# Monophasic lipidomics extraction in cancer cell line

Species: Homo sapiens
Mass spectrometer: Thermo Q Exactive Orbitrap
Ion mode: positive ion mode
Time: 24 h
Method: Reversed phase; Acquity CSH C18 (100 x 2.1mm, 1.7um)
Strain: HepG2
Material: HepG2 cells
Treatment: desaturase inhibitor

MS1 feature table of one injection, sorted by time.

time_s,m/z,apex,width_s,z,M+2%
1071,303.2258,2.9e5,173,-,-
1072,317.1154,2.1e5,158,-,-
1074,289.2099,2.1e5,173,-,-
1074,249.2541,8.2e5,189,1,-
1077,365.1062,2.4e5,15,1,-
1094,426.8305,1.9e5,11,-,-
1094,301.1413,4.6e6,6,1,2
1094,366.2643,1.9e6,17,1,3
1094,404.8485,8.0e5,14,-,-
1094,284.8888,4.6e5,14,-,-
1094,524.8083,4.3e5,10,-,-
1094,764.7243,3.6e5,12,-,-
1094,644.7665,3.2e5,12,-,-
1094,884.6829,3.1e5,12,-,-
1094,1004.6415,2.4e5,10,-,-
1094,1124.6004,2.2e5,6,-,-
1095,1102.6199,5.1e5,6,-,-
1096,1178.6146,3.9e5,8,-,-
1097,982.6607,8.3e5,8,-,-
1097,960.6784,7.8e5,8,-,-
1097,496.8080,3.6e5,8,-,-
1097,856.6874,3.3e5,8,-,-
1097,976.6468,2.7e5,8,-,-
1097,1096.6057,2.2e5,7,-,-
1097,502.8254,3.3e6,11,-,-
1097,622.7840,3.2e6,9,1,4
1097,742.7429,2.2e6,8,-,-
1097,862.7019,1.3e6,8,-,-
1097,840.7195,8.7e5,10,-,-
1097,1080.6370,4.8e5,8,-,-
1097,736.7285,3.7e5,9,-,-
1097,638.7586,2.6e5,9,-,-
1097,518.8002,2.4e5,22,-,-
1097,758.7170,2.3e5,8,-,-
1098,1058.6554,5.8e5,8,-,-
1098,720.7611,1.2e6,13,-,-
1098,938.6965,8.2e5,10,-,-
1098,1156.6327,4.6e5,10,-,-
1098,834.7061,2.9e5,10,-,-
1098,954.6648,2.3e5,10,-,-
1099,818.7378,1.2e6,12,-,-
1099,916.7148,8.6e5,9,-,-
1099,1036.6736,6.4e5,9,-,-
1099,1134.6508,4.5e5,8,-,-
1099,492.4056,3.7e5,12,-,-
1099,1052.6417,2.0e5,9,-,-
1100,600.8023,3.4e6,18,1,4
1100,698.7795,1.1e6,14,-,-
1100,380.2801,6.4e5,17,1,-
1100,262.9072,4.0e6,31,-,-
1100,348.0708,1.1e6,8,1,-
1100,398.8404,4.6e5,35,-,-
1100,404.8386,3.3e5,8,-,-
1101,308.0914,1.9e6,9,1,4
1101,1014.6926,5.5e5,10,-,-
1101,1112.6695,3.7e5,10,-,-
1102,480.8438,1.6e6,28,-,-
1102,578.8209,8.4e5,20,-,-
1102,796.7563,8.0e5,13,-,-
1102,894.7333,5.4e5,14,-,-
1102,992.7102,3.6e5,14,-,-
1102,244.8967,2.5e5,35,-,-
1102,1090.6875,2.4e5,16,-,-
1102,676.7975,6.0e5,22,-,-
1103,360.8842,1.2e6,29,-,-
1103,774.7744,4.3e5,21,-,-
1103,872.7514,3.3e5,22,-,-
1103,458.8616,7.9e5,27,-,-
1104,970.7283,2.0e5,25,-,-
1107,1140.9863,2.3e5,7,-,-
1110,482.8068,2.1e5,36,-,-
1111,654.8157,2.2e5,28,-,-
1111,556.8390,3.1e5,28,-,-
1114,240.9253,3.4e5,28,-,-
1114,338.9022,3.3e5,21,-,-
1114,436.8795,2.1e5,25,-,-
1121,460.8247,2.7e5,47,-,-
